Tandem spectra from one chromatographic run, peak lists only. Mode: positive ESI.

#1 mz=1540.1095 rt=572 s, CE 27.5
184.0740 | 999 / 185.0774 | 113 / 146.9823 | 40 / 125.0004 | 36 / 186.0788 | 34 / 198.0893 | 20

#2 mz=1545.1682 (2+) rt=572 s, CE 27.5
775.5972 | 999 / 592.5305 | 669 / 716.5269 | 657 / 776.5980 | 556 / 717.5329 | 311 / 593.5366 | 303 / 807.5750 | 200 / 806.5775 | 195 / 623.5030 | 188 / 753.6183 | 185 / 624.5052 | 160 / 792.5916 | 153 / 748.4957 | 153 / 570.5502 | 130

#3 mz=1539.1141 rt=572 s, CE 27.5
184.0740 | 999 / 185.0775 | 98 / 125.0003 | 34 / 146.9820 | 26 / 186.0788 | 23 / 198.0894 | 20

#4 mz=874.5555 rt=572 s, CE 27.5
623.5036 | 999 / 146.9823 | 768 / 91.9519 | 410 / 747.4908 | 350 / 86.0968 | 326 / 601.5233 | 286 / 806.5619 | 190 / 380.8853 | 143 / 583.9421 | 122

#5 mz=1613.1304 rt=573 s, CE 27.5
184.0734 | 999 / 647.5065 | 831 / 146.9818 | 810 / 592.5359 | 511 / 775.6012 | 502 / 593.5363 | 369 / 716.5314 | 361 / 570.5488 | 339 / 571.5485 | 324 / 648.5120 | 315 / 900.4868 | 304 / 479.2467 | 283 / 528.6447 | 264 / 463.5952 | 259

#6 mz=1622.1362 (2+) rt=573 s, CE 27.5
775.5983 | 999 / 623.5001 | 781 / 647.5049 | 618 / 1554.8743 | 507 / 716.5345 | 490 / 2556.4868 | 467 / 624.5059 | 417 / 648.5093 | 415 / 771.4884 | 393 / 309.6956 | 372 / 536.5925 | 366 / 240.2518 | 257

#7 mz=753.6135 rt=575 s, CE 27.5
184.0741 | 999 / 86.0967 | 38

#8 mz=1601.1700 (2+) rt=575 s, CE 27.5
775.5929 | 999 / 647.5020 | 958 / 648.5091 | 889 / 792.5894 | 829 / 830.5699 | 819 / 716.5274 | 739 / 2338.2910 | 653 / 772.5082 | 644 / 780.5512 | 543 / 592.5298 | 537 / 435.3630 | 450 / 386.3235 | 417

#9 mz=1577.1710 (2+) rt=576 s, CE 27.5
793.5974 | 999 / 1233.9321 | 660 / 1093.7684 | 599 / 246.6304 | 506 / 368.8395 | 490

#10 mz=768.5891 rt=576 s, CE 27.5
184.0740 | 999 / 91.9506 | 200 / 146.9823 | 180 / 86.0967 | 92 / 585.4824 | 74 / 185.0768 | 62 / 563.5020 | 35 / 627.5246 | 33 / 277.9608 | 25 / 90.1002 | 24 / 127.0414 | 24 / 269.0081 | 23 / 81.0701 | 23

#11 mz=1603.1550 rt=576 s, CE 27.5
184.0739 | 999 / 575.5058 | 516 / 880.0546 | 53 / 185.0772 | 49 / 537.9628 | 47 / 541.5560 | 46 / 619.7418 | 45 / 353.3671 | 43 / 309.5275 | 42 / 146.9811 | 39 / 152.3363 | 30 / 124.9999 | 29 / 130.7424 | 28

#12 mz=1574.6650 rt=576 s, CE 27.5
184.0739 | 999 / 185.0773 | 82 / 146.9817 | 58 / 538.5466 | 58 / 647.5135 | 56 / 507.6928 | 56 / 1055.2878 | 55 / 390.0256 | 47 / 300.6683 | 40 / 194.4987 | 39 / 342.8203 | 39 / 124.9998 | 34 / 144.8254 | 31 / 124.4032 | 26

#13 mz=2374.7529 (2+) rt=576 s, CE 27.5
1460.3473 | 999 / 1272.1343 | 745 / 521.9595 | 654 / 410.8483 | 652 / 649.6891 | 637 / 368.6063 | 552

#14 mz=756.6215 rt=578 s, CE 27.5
184.0740 | 999 / 185.0775 | 351 / 186.0785 | 283 / 187.0815 | 41 / 86.0968 | 40 / 91.9522 | 28

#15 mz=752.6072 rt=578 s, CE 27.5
184.0740 | 999 / 86.0966 | 35

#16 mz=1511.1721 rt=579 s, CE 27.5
184.0740 | 999 / 125.0001 | 30

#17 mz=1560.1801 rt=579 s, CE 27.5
184.0739 | 999 / 808.5894 | 29 / 125.0000 | 24 / 198.0897 | 22 / 146.9820 | 22

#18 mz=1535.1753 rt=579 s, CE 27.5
184.0740 | 999 / 782.5610 | 25 / 125.0004 | 23

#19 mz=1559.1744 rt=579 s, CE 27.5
184.0739 | 999 / 623.5063 | 313 / 146.9821 | 212 / 592.5338 | 194 / 716.5231 | 143 / 747.4997 | 137 / 806.5730 | 103 / 570.5545 | 93 / 775.6022 | 89 / 1121.2063 | 61 / 953.7102 | 60 / 1012.5727 | 59 / 681.5079 | 55 / 566.1656 | 54

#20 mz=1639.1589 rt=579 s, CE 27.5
184.0740 | 999 / 648.5108 | 56 / 647.5096 | 45 / 146.9823 | 37 / 1394.1278 | 35 / 563.8998 | 26 / 125.0005 | 25 / 760.5261 | 24 / 650.5826 | 24 / 407.1265 | 23 / 512.2339 | 21

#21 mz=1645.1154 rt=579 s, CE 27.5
184.0740 | 999 / 185.0773 | 88 / 124.9999 | 43 / 1555.0901 | 23

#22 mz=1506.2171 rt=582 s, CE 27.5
184.0740 | 999 / 753.6152 | 45 / 125.0002 | 25

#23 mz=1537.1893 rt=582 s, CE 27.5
184.0740 | 999 / 125.0002 | 31 / 784.5878 | 23 / 753.6157 | 21

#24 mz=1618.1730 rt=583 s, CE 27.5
184.0741 | 999 / 185.0776 | 45 / 125.0003 | 29

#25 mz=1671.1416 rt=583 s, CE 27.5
184.0740 | 999 / 185.0776 | 43 / 125.0005 | 38 / 784.5842 | 20

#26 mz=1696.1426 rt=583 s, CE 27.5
184.0740 | 999 / 185.0776 | 49 / 125.0002 | 38

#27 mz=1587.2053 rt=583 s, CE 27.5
184.0740 | 999 / 834.6117 | 32 / 125.0005 | 31 / 753.6228 | 22

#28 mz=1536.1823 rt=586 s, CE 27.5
184.0740 | 999 / 198.0899 | 27 / 125.0001 | 26 / 185.0777 | 26 / 634.1187 | 26 / 172.2344 | 22 / 1197.9032 | 21 / 784.5762 | 20

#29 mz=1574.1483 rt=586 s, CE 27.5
184.0740 | 999 / 431.6586 | 35 / 125.0002 | 30 / 769.0933 | 27 / 198.0903 | 27 / 146.9821 | 26 / 257.6613 | 22 / 219.4744 | 21

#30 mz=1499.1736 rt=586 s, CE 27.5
184.0740 | 999 / 686.6791 | 52 / 609.3574 | 47 / 665.2289 | 46 / 146.9832 | 37 / 171.9976 | 37

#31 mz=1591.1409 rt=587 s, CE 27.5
184.0740 | 999 / 623.5018 | 354 / 624.5056 | 262 / 146.9823 | 249 / 747.4975 | 203 / 806.5722 | 135 / 748.5024 | 118 / 807.5689 | 109 / 198.0896 | 64 / 185.0776 | 61 / 602.5265 | 53 / 601.5257 | 45 / 418.7767 | 44 / 649.5143 | 43

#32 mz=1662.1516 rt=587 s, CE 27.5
592.5279 | 999 / 146.9820 | 900 / 716.5274 | 712 / 184.0738 | 448 / 775.5981 | 390 / 570.5498 | 367 / 647.5038 | 164 / 973.8817 | 150 / 1392.2190 | 149 / 449.8318 | 121 / 239.5057 | 103 / 240.3068 | 90 / 171.8082 | 83 / 134.0592 | 72

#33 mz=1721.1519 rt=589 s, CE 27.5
184.0740 | 999 / 650.5249 | 177 / 146.9816 | 122 / 649.5225 | 95 / 731.1361 | 66 / 689.8665 | 64 / 1509.8104 | 64 / 648.5024 | 62 / 832.5822 | 59 / 1134.2195 | 59 / 214.0880 | 45 / 125.0000 | 43 / 188.2712 | 42 / 207.6204 | 42

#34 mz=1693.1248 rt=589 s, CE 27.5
623.5012 | 999 / 146.9820 | 521 / 747.4979 | 343 / 184.0735 | 309 / 806.5690 | 288 / 601.5195 | 246 / 937.4102 | 116 / 953.2057 | 114 / 673.5267 | 112 / 531.1058 | 104 / 731.8784 | 102 / 234.2760 | 94 / 385.3818 | 90 / 204.6026 | 69

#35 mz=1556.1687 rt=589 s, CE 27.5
184.0739 | 999 / 1126.8126 | 31 / 489.5955 | 25 / 365.6835 | 24 / 146.9817 | 24 / 124.9999 | 23 / 205.3094 | 22

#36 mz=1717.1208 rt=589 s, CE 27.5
647.4983 | 999 / 623.5049 | 489 / 146.9817 | 415 / 624.5104 | 327 / 184.0732 | 277 / 771.4960 | 225 / 1129.0649 | 186 / 625.5190 | 173 / 649.5171 | 172 / 807.0640 | 165 / 185.1829 | 129 / 241.6262 | 126 / 120.1035 | 88

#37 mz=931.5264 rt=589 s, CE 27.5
286.9911 | 999 / 931.5374 | 172 / 91.9497 | 164 / 305.0023 | 61 / 91.9557 | 51 / 475.3255 | 35 / 547.0900 | 27 / 255.1096 | 26 / 509.8782 | 26 / 590.3185 | 26 / 303.0159 | 25 / 228.2808 | 25 / 485.2097 | 24 / 318.7919 | 23

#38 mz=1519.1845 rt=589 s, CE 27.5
184.0739 | 999 / 423.8174 | 51 / 383.5281 | 50 / 1155.2637 | 47 / 311.3597 | 46 / 387.4868 | 45 / 177.5662 | 43 / 139.4445 | 43

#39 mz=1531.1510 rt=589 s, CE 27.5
184.0739 | 999 / 146.9825 | 67 / 185.0776 | 64 / 672.0001 | 49 / 1140.1855 | 49 / 983.1188 | 47 / 772.9960 | 46 / 779.3339 | 45 / 109.3455 | 42 / 167.8595 | 42 / 138.2405 | 39

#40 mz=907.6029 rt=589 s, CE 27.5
286.9923 | 999 / 91.9496 | 923 / 862.3127 | 242 / 833.1067 | 222 / 162.1497 | 204 / 406.3370 | 195

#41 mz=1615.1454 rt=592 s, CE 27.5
146.9823 | 999 / 184.0737 | 931 / 647.4947 | 899 / 623.5013 | 835 / 648.5096 | 524 / 624.5089 | 460 / 747.4958 | 313 / 830.5684 | 310 / 748.5026 | 223 / 771.5051 | 217 / 806.5647 | 206 / 641.4603 | 179 / 288.2299 | 159 / 198.9285 | 150

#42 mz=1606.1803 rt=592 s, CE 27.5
184.0739 | 999 / 146.9822 | 51 / 623.5010 | 38 / 469.4796 | 33 / 470.3434 | 30 / 124.9999 | 30 / 685.5266 | 30 / 198.0893 | 27 / 366.4791 | 27 / 246.0943 | 25 / 185.0767 | 25 / 189.7039 | 25 / 245.4134 | 22

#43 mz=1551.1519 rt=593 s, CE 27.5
184.0740 | 999 / 185.0772 | 92 / 146.9818 | 55 / 1240.1433 | 49 / 372.8694 | 41 / 369.8397 | 39 / 294.3600 | 32 / 142.7612 | 25

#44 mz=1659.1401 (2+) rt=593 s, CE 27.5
806.5765 | 999 / 747.4960 | 796 / 623.5115 | 637 / 1656.4056 | 547 / 2414.9946 | 499 / 2417.4617 | 489 / 624.5107 | 415 / 612.5163 | 408 / 693.8051 | 380 / 796.5786 | 370 / 234.3505 | 286

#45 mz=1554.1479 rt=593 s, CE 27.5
184.0740 | 999 / 642.0854 | 102 / 146.9817 | 101 / 993.6303 | 100 / 934.6793 | 96 / 864.7032 | 96 / 628.5262 | 81 / 671.9881 | 76 / 173.3980 | 65 / 364.9231 | 65 / 347.6090 | 63 / 261.1180 | 62 / 202.0040 | 57 / 161.3177 | 55

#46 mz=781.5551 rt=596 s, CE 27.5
146.9823 | 999 / 598.4920 | 498 / 86.0968 | 345 / 184.0741 | 268 / 576.5116 | 203 / 722.4825 | 65 / 597.4863 | 56 / 91.9540 | 53 / 87.1004 | 50 / 147.9858 | 43 / 781.5490 | 42 / 95.0864 | 36 / 91.9480 | 34 / 779.4799 | 30

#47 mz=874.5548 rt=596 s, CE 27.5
623.5026 | 999 / 146.9824 | 690 / 86.0968 | 352 / 747.4958 | 308 / 806.5684 | 213 / 601.5220 | 188 / 91.9517 | 113 / 313.2764 | 56 / 95.0858 | 31 / 504.3654 | 30 / 147.8386 | 30

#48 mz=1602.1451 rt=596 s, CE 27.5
623.5060 | 999 / 146.9824 | 902 / 184.0741 | 898 / 635.5044 | 870 / 747.4979 | 415 / 1340.6583 | 284 / 842.2749 | 229 / 759.4980 | 223 / 407.8629 | 176 / 244.9701 | 167 / 198.0895 | 154 / 146.9913 | 142 / 167.2666 | 137 / 198.7799 | 133

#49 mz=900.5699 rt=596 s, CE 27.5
649.5179 | 999 / 146.9822 | 859 / 86.0966 | 374 / 91.9536 | 348 / 773.5131 | 342 / 832.5906 | 232 / 627.5350 | 162 / 91.9473 | 79 / 635.5038 | 63 / 605.7883 | 61 / 541.7066 | 54 / 289.8193 | 51 / 86.8774 | 45 / 81.0803 | 43

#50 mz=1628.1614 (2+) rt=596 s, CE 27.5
635.5063 | 999 / 649.5191 | 692 / 818.5693 | 683 / 773.5129 | 475 / 806.5686 | 472 / 623.5023 | 450 / 759.5014 | 412 / 832.5927 | 376 / 1569.5693 | 364 / 1118.0583 | 342 / 863.5938 | 340 / 324.5880 | 291 / 378.1406 | 267 / 263.9066 | 265

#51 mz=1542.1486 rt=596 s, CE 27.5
184.0740 | 999 / 146.9821 | 53 / 1400.1064 | 42 / 876.1681 | 39 / 1159.2244 | 35 / 343.4682 | 34 / 450.9181 | 32 / 179.1682 | 31 / 272.0311 | 29

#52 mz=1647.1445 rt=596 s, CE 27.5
184.0740 | 999 / 146.9820 | 75 / 642.2410 | 65 / 623.5103 | 54 / 185.0765 | 53 / 691.2308 | 50 / 234.6333 | 38 / 257.4308 | 36 / 202.2274 | 35 / 202.7579 | 35 / 216.0787 | 35 / 141.5280 | 34 / 199.1052 | 33 / 121.9180 | 30

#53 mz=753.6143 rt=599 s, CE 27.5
184.0740 | 999 / 86.0966 | 31

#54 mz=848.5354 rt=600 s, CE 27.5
184.0741 | 999 / 597.4890 | 950 / 146.9825 | 877 / 86.0967 | 547 / 575.5035 | 457 / 162.9561 | 288 / 91.9537 | 275 / 780.5415 | 248 / 721.4820 | 239 / 91.9487 | 227 / 657.7440 | 156 / 543.5223 | 148 / 95.9947 | 144 / 196.2456 | 135

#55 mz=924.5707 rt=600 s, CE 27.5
673.5148 | 999 / 91.9503 | 901 / 146.9824 | 588 / 797.5101 | 518 / 86.0968 | 443 / 273.0537 | 276 / 713.9410 | 265

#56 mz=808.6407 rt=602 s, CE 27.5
184.0741 | 999 / 86.0967 | 42 / 185.0774 | 26

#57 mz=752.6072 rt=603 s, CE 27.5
184.0741 | 999 / 91.9529 | 26 / 86.0966 | 25

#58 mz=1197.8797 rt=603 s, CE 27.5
685.4383 | 999 / 91.9508 | 40 / 535.4343 | 38 / 726.4655 | 37

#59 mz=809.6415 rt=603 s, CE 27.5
184.0741 | 999 / 185.0776 | 126 / 86.0967 | 41

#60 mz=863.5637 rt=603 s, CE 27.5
184.0740 | 999 / 91.9496 | 517 / 185.0780 | 300 / 146.9825 | 272 / 91.9558 | 239 / 612.5001 | 233 / 86.0967 | 197 / 826.8474 | 166 / 193.1038 | 163 / 301.1344 | 163 / 442.4046 | 156 / 529.5476 | 150 / 134.9058 | 144

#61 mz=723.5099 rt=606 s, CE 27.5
495.2676 | 999 / 551.3305 | 787 / 607.3931 | 347 / 439.2047 | 165 / 663.4560 | 62 / 55.0289 | 60 / 60.0555 | 38 / 57.0699 | 21

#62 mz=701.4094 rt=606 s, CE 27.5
701.4128 | 999 / 91.9523 | 503 / 184.0735 | 153 / 325.2481 | 142 / 107.0244 | 128 / 119.9166 | 114

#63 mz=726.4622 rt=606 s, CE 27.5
685.4385 | 999 / 726.4651 | 33 / 497.2745 | 26 / 498.2765 | 20

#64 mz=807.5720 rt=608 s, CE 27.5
184.0741 | 999 / 146.9823 | 215 / 624.5068 | 160 / 86.0967 | 129 / 602.5203 | 31 / 185.0781 | 26 / 748.5004 | 25 / 623.4966 | 24

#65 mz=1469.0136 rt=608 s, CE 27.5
623.5049 | 999 / 146.9824 | 707 / 747.4975 | 428 / 806.5628 | 286 / 184.0742 | 216 / 601.5227 | 201 / 1183.1365 | 122 / 1441.1595 | 117 / 1106.8163 | 113 / 1338.3230 | 111 / 1082.1086 | 110 / 683.4138 | 100 / 273.0548 | 87

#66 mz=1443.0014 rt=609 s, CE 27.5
146.9827 | 999 / 597.4835 | 668 / 721.4793 | 490 / 575.5054 | 380 / 780.5503 | 299 / 512.0245 | 214 / 1033.9900 | 214 / 1355.7616 | 212 / 524.0767 | 203 / 465.2278 | 189 / 240.8038 | 186

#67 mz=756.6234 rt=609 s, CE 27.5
184.0740 | 999 / 146.9823 | 237 / 186.0781 | 154 / 185.0773 | 152 / 86.0967 | 94 / 573.4848 | 85 / 91.9547 | 74 / 91.9481 | 61 / 551.5037 | 57 / 697.4817 | 34 / 429.8480 | 23

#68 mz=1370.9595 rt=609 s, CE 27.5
607.3934 | 999 / 551.3312 | 968 / 495.2675 | 628 / 663.4573 | 561 / 429.1556 | 45 / 862.8936 | 43 / 1207.0400 | 41 / 146.9819 | 40 / 459.5584 | 39 / 242.8408 | 37 / 140.1425 | 35

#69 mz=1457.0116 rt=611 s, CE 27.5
611.5024 | 999 / 184.0741 | 980 / 146.9824 | 926 / 735.4933 | 394 / 794.5649 | 351 / 589.5232 | 293 / 1196.5996 | 128

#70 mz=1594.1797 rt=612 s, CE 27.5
184.0741 | 999 / 185.0769 | 73 / 146.9822 | 65 / 731.5078 | 38 / 198.0897 | 37 / 438.3753 | 36 / 456.8317 | 33 / 487.2661 | 33 / 280.6177 | 31 / 244.5766 | 30 / 182.4072 | 28 / 211.2743 | 25 / 264.6194 | 24 / 199.3506 | 23

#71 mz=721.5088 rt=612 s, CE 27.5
59.0609 | 999 / 91.9528 | 468 / 184.0740 | 422 / 185.0780 | 153 / 186.0781 | 111 / 412.6643 | 79 / 660.5497 | 72 / 379.4155 | 72 / 391.1888 | 67 / 173.1512 | 66

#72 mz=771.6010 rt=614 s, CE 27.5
184.0740 | 999 / 185.0777 | 247 / 186.0785 | 215 / 86.0968 | 49 / 91.9522 | 24 / 187.0814 | 22

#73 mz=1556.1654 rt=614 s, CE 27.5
184.0740 | 999 / 772.5899 | 28 / 124.9996 | 26 / 784.5921 | 24 / 198.0896 | 23

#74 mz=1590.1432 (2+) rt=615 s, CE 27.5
623.5034 | 999 / 806.5704 | 743 / 747.4993 | 514 / 757.5240 | 124 / 807.5746 | 116 / 649.5226 | 102 / 794.5865 | 100 / 731.4963 | 95 / 624.5084 | 93 / 611.5050 | 85 / 2930.0459 | 78 / 795.5842 | 75 / 441.2370 | 59 / 1117.8741 | 56

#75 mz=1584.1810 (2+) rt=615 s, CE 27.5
623.5037 | 999 / 806.5750 | 792 / 731.5019 | 509 / 747.5023 | 495 / 794.5774 | 445 / 807.5787 | 426 / 624.5117 | 362 / 757.5203 | 277 / 735.4949 | 243 / 790.5624 | 235 / 732.5088 | 224 / 649.5150 | 212 / 748.5031 | 210 / 811.6104 | 205

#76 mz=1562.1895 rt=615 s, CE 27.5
184.0741 | 999 / 731.5102 | 45 / 787.6885 | 40 / 623.5033 | 38 / 607.5132 | 37 / 1203.4326 | 36 / 146.9818 | 35 / 611.5099 | 32 / 522.8644 | 30 / 260.1796 | 23 / 205.1368 | 21 / 201.8541 | 20

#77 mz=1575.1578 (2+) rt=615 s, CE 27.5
623.5082 | 999 / 731.5016 | 960 / 624.5083 | 906 / 806.5743 | 793 / 732.5024 | 601 / 807.5720 | 574 / 748.5027 | 537 / 747.4952 | 504 / 791.5844 | 400 / 607.5098 | 384 / 790.5714 | 371 / 1196.8179 | 290 / 343.9580 | 235 / 333.7747 | 228

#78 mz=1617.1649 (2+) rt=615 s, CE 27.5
623.5038 | 999 / 806.5734 | 880 / 649.5165 | 770 / 624.5085 | 647 / 773.5177 | 605 / 832.5844 | 533 / 807.5742 | 530 / 747.5016 | 479 / 650.5222 | 389 / 833.5899 | 292 / 774.5182 | 275 / 748.5081 | 256 / 648.6389 | 202 / 1125.9702 | 198

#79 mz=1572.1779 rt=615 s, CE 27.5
184.0740 | 999 / 623.5056 | 142 / 185.0768 | 137 / 146.9821 | 118 / 806.5708 | 70 / 1021.0496 | 66 / 1007.1191 | 63 / 396.6928 | 60 / 186.0778 | 57 / 302.9164 | 48 / 125.0004 | 46 / 239.8251 | 43 / 205.7906 | 39 / 122.7907 | 38

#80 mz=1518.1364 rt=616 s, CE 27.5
184.0741 | 999 / 234.1296 | 78 / 194.7405 | 72 / 794.5608 | 69 / 414.9241 | 67 / 112.8828 | 64

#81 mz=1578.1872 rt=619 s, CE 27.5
184.0740 | 999 / 623.5026 | 68 / 146.9824 | 49 / 611.5092 | 32 / 794.5911 | 28 / 747.5011 | 25 / 735.4932 | 24 / 806.5661 | 22

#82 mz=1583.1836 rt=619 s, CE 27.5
184.0740 | 999 / 623.5057 | 144 / 185.0776 | 66 / 146.9818 | 62 / 747.4943 | 42 / 624.5037 | 39 / 748.5004 | 34 / 807.5717 | 27 / 1314.7500 | 26 / 124.9996 | 24 / 198.0895 | 23 / 357.3103 | 23

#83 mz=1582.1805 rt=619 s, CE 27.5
184.0740 | 999 / 623.5086 | 69 / 146.9824 | 36 / 747.4939 | 35 / 185.0767 | 33 / 658.9888 | 20 / 124.9998 | 20

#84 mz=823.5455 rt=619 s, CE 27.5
184.0740 | 999 / 185.0778 | 117 / 86.0967 | 83 / 162.9562 | 81 / 91.9524 | 70

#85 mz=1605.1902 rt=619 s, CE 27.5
184.0739 | 999 / 146.9823 | 159 / 623.4996 | 155 / 624.5090 | 91 / 649.5195 | 85 / 185.0769 | 66 / 612.5092 | 47 / 198.0892 | 39 / 747.4962 | 39 / 673.5168 | 38 / 124.9999 | 33 / 807.5646 | 28 / 597.4718 | 28 / 423.5867 | 26

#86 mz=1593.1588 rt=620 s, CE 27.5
184.0741 | 999 / 623.5031 | 115 / 146.9817 | 102 / 624.5094 | 88 / 625.5067 | 58 / 185.0770 | 48 / 198.0892 | 41 / 806.5780 | 41 / 1374.7463 | 33 / 748.5002 | 33 / 747.4910 | 32 / 495.0419 | 27 / 238.9710 | 22 / 152.1230 | 21

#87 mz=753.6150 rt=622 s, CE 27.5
184.0741 | 999 / 570.5242 | 64 / 86.0967 | 51 / 694.5184 | 21

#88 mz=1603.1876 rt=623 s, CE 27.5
184.0741 | 999 / 146.9818 | 93 / 673.5183 | 65 / 185.0770 | 54 / 623.5048 | 39 / 449.2928 | 32 / 323.5927 | 31 / 224.9997 | 23

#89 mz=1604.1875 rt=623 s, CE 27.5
184.0740 | 999 / 623.5032 | 84 / 673.5240 | 77 / 146.9819 | 76 / 185.0769 | 54 / 124.9998 | 39 / 806.5734 | 39 / 1158.7769 | 37 / 803.8979 | 36 / 1570.8605 | 35 / 653.1725 | 35 / 500.5388 | 34 / 1487.5706 | 33 / 779.1693 | 32

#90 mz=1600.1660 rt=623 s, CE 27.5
184.0735 | 999 / 673.5239 | 955 / 623.5085 | 687 / 146.9821 | 566 / 797.5193 | 539 / 707.4904 | 527 / 757.5292 | 495 / 674.5224 | 430 / 721.9828 | 405 / 697.0055 | 337 / 395.0457 | 323 / 353.3148 | 301 / 332.3853 | 269 / 149.2894 | 254

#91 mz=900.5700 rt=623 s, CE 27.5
649.5177 | 999 / 91.9528 | 495 / 146.9823 | 478 / 86.0968 | 299 / 773.5101 | 230 / 832.5792 | 139 / 627.5306 | 89 / 539.8965 | 74 / 79.8810 | 64 / 130.9291 | 62

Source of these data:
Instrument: Thermo Q Exactive Orbitrap
Sample: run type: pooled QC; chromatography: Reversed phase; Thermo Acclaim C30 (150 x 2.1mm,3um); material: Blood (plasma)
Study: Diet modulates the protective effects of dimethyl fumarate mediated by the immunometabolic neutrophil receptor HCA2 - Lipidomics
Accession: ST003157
